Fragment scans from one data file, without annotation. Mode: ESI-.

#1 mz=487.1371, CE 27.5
**top (over 70%)** 291.0876
**high (30 to 70%)** 59.0136, 317.0992, 127.0405, 428.0715, 58.9237, 183.0387, 82.8893, 472.1592

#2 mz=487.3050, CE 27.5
**top (over 70%)** 487.3048
**mid (10 to 30%)** 179.0347, 135.0452
**low (up to 10%)** 161.0241, 133.0292, 191.0560, 59.0137, 113.0241, 451.3285, 452.1419, 71.0137

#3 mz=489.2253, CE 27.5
**top (over 70%)** 291.1963
**mid (10 to 30%)** 59.0137, 165.1277
**low (up to 10%)** 292.1987, 247.2063, 471.3085, 489.2215, 445.3335, 291.1658, 427.3189, 61.9881, 96.9598, 197.0217, 71.0500

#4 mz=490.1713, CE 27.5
**top (over 70%)** 59.0137
**mid (10 to 30%)** 308.1132, 490.1713, 137.0607, 266.1030, 216.0663, 326.1237, 190.0874, 176.0715
**low (up to 10%)** 234.0767, 252.0878, 96.9600, 175.0634, 74.0247

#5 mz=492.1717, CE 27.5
**top (over 70%)** 61.9882
**low (up to 10%)** 267.1234, 59.0137, 223.1335, 429.1761

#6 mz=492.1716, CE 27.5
**top (over 70%)** 61.9882
**low (up to 10%)** 59.0137, 249.1129, 429.1758, 89.0243, 71.0137, 205.1231

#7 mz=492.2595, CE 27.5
**top (over 70%)** 61.9882

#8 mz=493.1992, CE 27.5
**top (over 70%)** 174.0166
**low (up to 10%)** 59.0137, 156.0067, 293.2121, 112.9878, 397.2006, 137.0972

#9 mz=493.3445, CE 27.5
**top (over 70%)** 279.2325
**high (30 to 70%)** 152.9953, 475.2450, 117.0553, 345.7023
**mid (10 to 30%)** 311.1670, 78.9588, 101.9192, 220.0090, 447.7357, 55.0617, 194.9595, 70.9777, 61.9882

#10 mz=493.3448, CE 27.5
**top (over 70%)** 493.3490
**high (30 to 70%)** 396.4826, 61.9882, 235.9695, 161.1883, 342.8088, 271.9713

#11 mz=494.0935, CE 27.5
**top (over 70%)** 61.9882

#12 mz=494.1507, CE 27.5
**top (over 70%)** 61.9882

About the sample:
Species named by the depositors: Osmanthus fragrans
Mass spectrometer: Q Exactive
Data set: Reference metabolome of Osmanthus fragrans, several tissues, redundant spectra removed
